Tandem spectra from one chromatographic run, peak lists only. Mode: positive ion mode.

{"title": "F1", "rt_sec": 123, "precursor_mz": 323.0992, "mz": [86.098, 107.046, 167.097, 183.008, 202.129, 229.209, 241.097, 241.117, 242.182, 245.131, 270.142, 283.276, 286.168, 300.964, 301.902, 318.998, 321.137, 323.100], "intensity": [6, 6, 5, 5, 9, 5, 7, 8, 6, 9, 11, 6, 6, 7, 7, 6, 15, 100]}

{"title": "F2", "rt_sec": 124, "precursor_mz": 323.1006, "mz": [121.102, 139.068, 183.906, 201.106, 214.934, 217.117, 229.030, 248.923, 254.933, 263.072, 278.029, 300.995, 304.175, 304.906, 306.074, 313.203, 321.131, 323.100], "intensity": [5, 7, 6, 5, 6, 6, 14, 8, 5, 7, 7, 6, 7, 6, 6, 7, 13, 100]}

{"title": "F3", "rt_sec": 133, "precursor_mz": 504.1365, "mz": [140.060, 140.080, 158.999, 233.076, 245.100, 249.136, 271.180, 279.095, 280.068, 296.135, 314.994, 321.103, 322.108, 323.113, 363.011, 369.146, 502.176, 504.136], "intensity": [11, 21, 9, 10, 17, 11, 13, 13, 12, 10, 10, 55, 27, 11, 10, 9, 9, 100]}

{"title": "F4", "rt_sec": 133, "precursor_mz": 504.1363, "mz": [97.062, 140.015, 140.080, 152.017, 194.027, 203.106, 233.075, 245.105, 246.115, 279.094, 310.087, 321.102, 322.060, 322.106, 323.108, 329.066, 363.012, 504.139], "intensity": [8, 8, 8, 6, 15, 5, 6, 25, 6, 6, 4, 65, 5, 22, 5, 5, 5, 100]}

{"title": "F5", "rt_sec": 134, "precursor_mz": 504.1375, "mz": [140.082, 141.091, 157.102, 170.043, 172.056, 184.130, 194.029, 204.079, 245.105, 246.111, 271.031, 278.082, 279.095, 293.091, 321.104, 322.107, 502.146, 504.136], "intensity": [19, 9, 6, 6, 7, 5, 17, 6, 19, 7, 8, 8, 6, 5, 69, 23, 7, 100]}

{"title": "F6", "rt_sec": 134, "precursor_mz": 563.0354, "mz": [132.062, 133.057, 209.121, 213.127, 245.073, 271.031, 293.018, 293.059, 294.015, 295.006, 330.978, 337.108, 345.927, 363.016, 374.031, 383.137, 458.688, 474.472], "intensity": [10, 9, 8, 8, 9, 10, 100, 9, 10, 8, 9, 24, 11, 8, 8, 11, 9, 11]}

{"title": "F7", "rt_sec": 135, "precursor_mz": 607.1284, "mz": [229.138, 258.010, 271.072, 274.012, 292.104, 293.004, 320.084, 337.103, 338.109, 345.002, 372.933, 452.918, 492.261, 538.285, 553.120, 566.074, 578.307, 595.325], "intensity": [6, 8, 7, 6, 7, 7, 8, 100, 56, 12, 8, 6, 8, 8, 8, 9, 7, 8]}

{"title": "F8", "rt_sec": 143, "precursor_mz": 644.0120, "mz": [215.139, 299.032, 299.128, 300.991, 308.698, 337.161, 343.134, 362.040, 411.737, 413.201, 431.171, 488.218, 489.555, 502.443, 520.580, 602.011, 638.846, 644.008], "intensity": [31, 8, 9, 8, 13, 11, 9, 9, 9, 8, 9, 9, 10, 9, 10, 9, 10, 100]}

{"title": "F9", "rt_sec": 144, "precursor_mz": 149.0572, "mz": [88.013, 105.035, 108.078, 125.046, 127.001, 130.007, 136.045, 142.042, 149.060], "intensity": [8, 20, 8, 8, 13, 11, 12, 13, 100]}

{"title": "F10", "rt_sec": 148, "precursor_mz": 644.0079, "mz": [139.054, 227.058, 272.054, 273.037, 298.230, 352.182, 378.178, 394.083, 403.112, 435.896, 462.026, 464.912, 490.967, 525.051, 538.482, 605.225, 640.890, 644.013], "intensity": [10, 7, 9, 9, 8, 8, 8, 11, 9, 8, 11, 8, 7, 7, 12, 7, 8, 100]}

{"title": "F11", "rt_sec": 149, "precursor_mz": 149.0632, "mz": [88.954, 105.034, 118.961, 131.087, 133.063, 144.981], "intensity": [8, 100, 14, 9, 11, 8]}

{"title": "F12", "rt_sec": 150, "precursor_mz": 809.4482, "mz": [169.094, 181.100, 215.140, 278.151, 292.105, 366.109, 366.150, 367.194, 368.197, 470.033, 473.140, 501.654, 503.396, 581.956, 698.695, 722.144, 730.922, 809.438], "intensity": [14, 11, 46, 12, 19, 14, 11, 19, 11, 11, 11, 11, 15, 10, 13, 15, 11, 100]}

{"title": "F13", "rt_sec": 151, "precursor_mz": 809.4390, "mz": [169.099, 171.112, 181.098, 199.108, 209.093, 215.139, 216.143, 282.692, 295.183, 367.191, 383.235, 407.165, 493.263, 581.328, 592.598, 731.230, 739.128, 809.440], "intensity": [20, 13, 12, 18, 12, 35, 23, 15, 11, 26, 35, 11, 13, 26, 12, 11, 11, 100]}

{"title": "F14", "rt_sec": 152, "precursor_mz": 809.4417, "mz": [169.100, 171.112, 181.098, 199.110, 209.093, 213.125, 215.140, 216.151, 229.117, 252.138, 367.201, 368.206, 369.202, 383.225, 418.144, 509.603, 581.328, 809.442], "intensity": [17, 11, 12, 25, 12, 9, 36, 9, 9, 7, 16, 8, 7, 18, 9, 7, 8, 100]}

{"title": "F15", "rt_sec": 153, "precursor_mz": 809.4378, "mz": [141.105, 169.095, 171.114, 197.129, 199.105, 215.139, 229.123, 278.153, 339.208, 367.204, 383.224, 427.974, 481.902, 520.111, 521.492, 524.167, 644.000, 809.443], "intensity": [17, 16, 12, 10, 11, 43, 16, 18, 10, 10, 33, 10, 11, 12, 12, 11, 14, 100]}

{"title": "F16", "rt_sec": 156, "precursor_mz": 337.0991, "mz": [86.096, 124.064, 124.101, 140.017, 142.125, 143.002, 148.067, 151.063, 159.128, 170.060, 173.098, 187.099, 228.127, 252.895, 301.136, 307.134, 313.207, 335.198], "intensity": [50, 38, 47, 40, 43, 38, 57, 37, 50, 48, 37, 48, 40, 55, 42, 48, 58, 100]}

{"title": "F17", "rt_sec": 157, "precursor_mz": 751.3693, "mz": [126.054, 138.053, 139.058, 144.067, 168.065, 186.076, 199.107, 204.086, 205.091, 227.184, 274.096, 294.186, 366.140, 367.144, 545.288, 546.298, 589.306, 670.344], "intensity": [9, 29, 14, 11, 21, 14, 9, 63, 13, 7, 8, 11, 100, 12, 18, 10, 10, 8]}

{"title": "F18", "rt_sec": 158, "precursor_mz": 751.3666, "mz": [126.056, 138.055, 168.066, 171.113, 186.077, 199.109, 204.087, 205.089, 294.180, 312.192, 366.139, 367.147, 545.291, 546.300, 590.310, 670.342, 671.341, 751.375], "intensity": [7, 57, 50, 8, 17, 7, 58, 7, 6, 8, 100, 20, 25, 6, 6, 9, 5, 9]}

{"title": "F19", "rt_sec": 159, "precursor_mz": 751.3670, "mz": [126.054, 138.055, 168.066, 186.079, 187.142, 199.110, 204.087, 205.086, 294.182, 312.194, 366.140, 367.144, 426.235, 545.295, 546.298, 589.322, 670.341, 670.844], "intensity": [19, 70, 64, 20, 9, 12, 68, 14, 9, 8, 100, 15, 10, 27, 10, 10, 10, 11]}

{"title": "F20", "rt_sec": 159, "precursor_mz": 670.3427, "mz": [126.054, 138.053, 144.067, 171.114, 181.097, 186.076, 187.077, 199.105, 204.056, 204.087, 205.089, 294.174, 528.268, 545.291, 546.285, 562.776, 589.823, 622.027], "intensity": [21, 20, 10, 6, 6, 26, 7, 10, 8, 100, 16, 6, 7, 15, 6, 6, 6, 18]}

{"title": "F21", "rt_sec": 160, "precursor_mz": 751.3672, "mz": [86.095, 126.055, 138.054, 144.064, 168.063, 171.114, 181.098, 186.072, 199.109, 204.083, 205.088, 303.231, 312.200, 366.140, 367.144, 545.299, 546.292, 590.345], "intensity": [13, 14, 80, 15, 47, 13, 17, 47, 19, 51, 14, 12, 15, 100, 28, 41, 13, 18]}

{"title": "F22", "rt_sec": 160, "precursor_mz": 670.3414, "mz": [84.043, 100.950, 126.054, 138.054, 168.066, 171.111, 186.075, 199.188, 204.090, 205.087, 228.134, 284.194, 312.192, 425.995, 534.569, 545.296, 589.335, 622.033], "intensity": [18, 11, 39, 15, 15, 23, 28, 11, 100, 19, 17, 12, 11, 11, 11, 45, 16, 28]}

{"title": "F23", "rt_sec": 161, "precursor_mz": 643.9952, "mz": [83.013, 129.051, 164.032, 211.069, 326.136, 374.037, 472.065, 499.238, 499.528, 499.786, 500.242, 531.184, 551.650, 565.707, 567.761, 607.669, 640.994, 641.372], "intensity": [51, 46, 54, 41, 44, 47, 43, 46, 49, 41, 63, 41, 51, 67, 47, 51, 100, 41]}

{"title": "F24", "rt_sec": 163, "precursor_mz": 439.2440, "mz": [101.069, 119.051, 129.137, 147.017, 147.043, 148.046, 204.103, 205.107, 221.129, 274.190, 275.176, 292.200, 293.207, 323.090, 363.995, 421.205, 422.226, 439.239], "intensity": [5, 15, 7, 5, 97, 10, 63, 10, 9, 10, 20, 100, 18, 5, 6, 15, 5, 63]}

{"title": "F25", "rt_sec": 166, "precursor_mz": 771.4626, "mz": [85.032, 126.062, 171.110, 181.103, 199.109, 216.104, 224.119, 403.057, 426.241, 460.221, 461.231, 539.598, 545.300, 546.293, 597.926, 617.581, 684.524, 771.457], "intensity": [11, 14, 16, 12, 29, 12, 12, 12, 20, 24, 12, 12, 40, 14, 11, 14, 14, 100]}

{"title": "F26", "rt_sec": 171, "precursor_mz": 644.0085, "mz": [126.049, 202.079, 204.090, 213.129, 247.070, 254.923, 278.988, 282.181, 330.191, 419.220, 426.976, 477.059, 518.007, 518.037, 556.368, 591.682, 592.811, 640.997], "intensity": [79, 77, 100, 83, 70, 87, 72, 81, 83, 77, 68, 81, 74, 83, 77, 68, 70, 91]}

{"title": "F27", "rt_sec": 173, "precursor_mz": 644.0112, "mz": [175.046, 177.010, 229.090, 245.108, 288.008, 292.137, 312.044, 337.114, 417.966, 444.244, 455.891, 459.995, 547.085, 598.829, 622.029, 636.471, 641.513, 644.008], "intensity": [8, 7, 7, 9, 7, 7, 8, 10, 8, 10, 7, 7, 7, 7, 9, 7, 12, 100]}

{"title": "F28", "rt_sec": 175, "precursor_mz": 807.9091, "mz": [106.990, 126.055, 138.055, 168.067, 186.079, 204.086, 271.239, 294.186, 329.180, 366.140, 367.140, 380.689, 529.119, 564.754, 630.104, 658.376, 659.372, 727.374], "intensity": [11, 14, 54, 31, 14, 75, 9, 18, 9, 100, 29, 12, 9, 12, 9, 17, 12, 14]}

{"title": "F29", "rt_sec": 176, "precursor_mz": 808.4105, "mz": [126.055, 138.054, 144.067, 168.065, 181.099, 186.066, 199.107, 204.086, 216.097, 329.185, 366.140, 367.145, 368.144, 641.355, 644.005, 658.384, 659.374, 726.880], "intensity": [20, 50, 19, 27, 14, 11, 18, 44, 14, 25, 100, 33, 10, 12, 18, 17, 14, 20]}

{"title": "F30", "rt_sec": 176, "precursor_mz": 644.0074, "mz": [147.041, 164.094, 182.109, 324.958, 331.097, 341.074, 412.075, 471.209, 475.666, 510.938, 518.542, 602.040, 605.038, 607.147, 631.019, 637.283, 637.976, 644.011], "intensity": [5, 6, 6, 6, 12, 8, 7, 6, 6, 7, 6, 11, 7, 7, 7, 6, 6, 100]}

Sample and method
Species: Homo sapiens
Instrument: impact
Run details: extract: ethanol-water (9:1); clinical group: healthy; material: feces; method: C18 reverse phase, ESI positive, Maxis Impact HD; time: day 0
Study: Malawi Legume Study
Tags: Stool, metabolomics
Accession: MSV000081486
